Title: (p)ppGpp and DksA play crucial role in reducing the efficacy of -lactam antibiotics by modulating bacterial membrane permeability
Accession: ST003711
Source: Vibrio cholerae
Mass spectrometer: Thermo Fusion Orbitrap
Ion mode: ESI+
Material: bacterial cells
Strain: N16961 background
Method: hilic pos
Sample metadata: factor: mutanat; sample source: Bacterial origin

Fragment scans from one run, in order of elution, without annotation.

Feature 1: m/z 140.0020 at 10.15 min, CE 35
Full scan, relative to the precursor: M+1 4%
60.9902,66 | 69.0338,100 | 115.8530,66 | 122.9360,69 | 126.8736,65

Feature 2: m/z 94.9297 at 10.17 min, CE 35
56.8873,100 | 62.8909,82 | 65.3245,82 | 65.8767,72 | 71.0190,73 | 87.7546,76

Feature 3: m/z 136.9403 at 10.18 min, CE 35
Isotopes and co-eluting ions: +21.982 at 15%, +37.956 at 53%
57.9797,51 | 58.9619,59 | 69.9539,59 | 81.0703,100 | 92.9167,56 | 95.0861,72 | 108.0325,67 | 119.0359,55 | 128.9702,59

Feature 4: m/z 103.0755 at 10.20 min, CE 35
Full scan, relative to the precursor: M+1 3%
51.0083,73 | 51.9481,70 | 57.0719,79 | 65.9052,89 | 78.0844,72 | 86.0969,100

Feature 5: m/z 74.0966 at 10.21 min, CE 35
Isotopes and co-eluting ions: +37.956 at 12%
74.0967,100

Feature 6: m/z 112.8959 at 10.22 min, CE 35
58.0110,81 | 97.9609,74 | 112.8961,100

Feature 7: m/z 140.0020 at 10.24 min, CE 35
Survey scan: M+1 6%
61.3435,56 | 67.9069,58 | 69.0338,100 | 76.7253,66 | 78.8304,55 | 91.7044,55 | 104.4532,65 | 113.4898,56

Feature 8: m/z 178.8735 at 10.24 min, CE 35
79.9340,45 | 82.8994,43 | 84.0439,44 | 88.0221,100 | 178.8744,49

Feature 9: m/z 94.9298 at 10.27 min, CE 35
76.3967,100 | 81.3167,97 | 84.7831,99

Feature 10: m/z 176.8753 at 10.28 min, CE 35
63.0075,14 | 89.0722,15 | 172.0701,15 | 176.8761,100

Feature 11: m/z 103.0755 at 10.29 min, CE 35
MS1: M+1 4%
51.8272,66 | 55.0284,68 | 59.5701,69 | 66.5022,76 | 71.6771,63 | 73.0134,67 | 81.4807,68 | 86.0967,100 | 99.1585,71

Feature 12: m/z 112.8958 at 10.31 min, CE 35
70.0272,59 | 70.9066,53 | 74.0160,49 | 112.8961,100

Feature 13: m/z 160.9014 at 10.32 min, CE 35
56.5401,39 | 64.1138,36 | 75.6742,42 | 81.7907,42 | 92.5844,41 | 113.8559,45 | 136.7599,39 | 144.9221,40 | 160.9016,100

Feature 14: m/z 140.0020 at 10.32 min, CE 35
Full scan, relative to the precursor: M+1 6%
69.0339,100 | 137.9781,55 | 139.9994,47

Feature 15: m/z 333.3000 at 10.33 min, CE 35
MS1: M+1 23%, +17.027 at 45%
71.0858,91 | 88.0856,99 | 176.8760,100 | 212.8404,78 | 268.2847,87

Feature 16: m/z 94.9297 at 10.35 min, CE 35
81.8971,100 | 88.0252,79 | 88.0338,79

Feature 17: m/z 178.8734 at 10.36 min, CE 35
86.1093,58 | 88.0218,100 | 104.0267,47 | 152.0967,50 | 178.8736,78

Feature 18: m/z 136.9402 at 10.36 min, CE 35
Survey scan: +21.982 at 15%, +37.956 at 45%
50.0695,51 | 71.0594,54 | 81.0702,100 | 92.8936,50 | 93.9318,55

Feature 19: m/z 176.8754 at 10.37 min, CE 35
53.5236,15 | 56.4148,15 | 58.6508,16 | 59.2278,14 | 59.2451,17 | 64.5971,15 | 68.1200,16 | 106.7869,16 | 113.2276,16 | 151.3262,22 | 172.6553,20 | 176.8762,100

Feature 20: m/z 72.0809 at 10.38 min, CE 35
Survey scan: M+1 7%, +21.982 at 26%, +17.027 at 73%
59.7963,17 | 60.2781,16 | 66.1106,17 | 72.0813,100

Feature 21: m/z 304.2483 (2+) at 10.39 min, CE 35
50.8775,7 | 54.4856,7 | 54.9574,8 | 62.2160,9 | 69.0703,70 | 72.4715,8 | 86.5835,9 | 92.1624,9 | 103.6443,8 | 111.1174,100 | 112.8961,26 | 114.8932,16 | 133.9651,8 | 149.9778,9 | 149.9917,10 | 149.9980,11 | 173.5359,21 | 188.3262,8 | 194.5304,9 | 199.1698,21 | 287.6027,8 | 470.1437,8 | 475.1131,9 | 531.1914,8

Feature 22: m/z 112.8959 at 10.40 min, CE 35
52.5167,96 | 61.4786,84 | 66.3743,85 | 72.8706,81 | 89.0920,80 | 93.6236,85 | 94.2778,100 | 112.8960,84

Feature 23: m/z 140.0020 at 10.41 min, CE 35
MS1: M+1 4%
55.9138,46 | 67.9885,51 | 69.0339,100 | 79.0164,47 | 99.9426,51 | 106.0905,48 | 132.8837,46

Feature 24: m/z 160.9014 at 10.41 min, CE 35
53.5458,41 | 71.9244,34 | 88.2757,37 | 99.2487,33 | 160.9017,100

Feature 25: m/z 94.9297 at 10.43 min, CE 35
56.0908,90 | 59.7836,82 | 62.7272,89 | 85.8610,100 | 91.2145,88

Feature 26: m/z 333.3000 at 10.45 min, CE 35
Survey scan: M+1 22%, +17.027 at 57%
126.0266,44 | 129.0528,45 | 175.0236,56 | 176.8759,100 | 211.7876,50

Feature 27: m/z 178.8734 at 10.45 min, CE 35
54.9248,59 | 88.0218,76 | 108.0756,64 | 114.1245,58 | 149.9682,80 | 149.9746,84 | 149.9810,76 | 149.9950,100 | 150.0015,93

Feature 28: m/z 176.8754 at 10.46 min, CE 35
73.8904,12 | 79.0895,13 | 158.1258,15 | 176.8761,100

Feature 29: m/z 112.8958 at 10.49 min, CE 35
52.4018,72 | 60.6200,76 | 112.8959,100

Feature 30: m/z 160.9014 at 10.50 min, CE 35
55.4652,41 | 57.8274,37 | 85.0570,39 | 118.4684,38 | 124.0077,48 | 160.9019,100
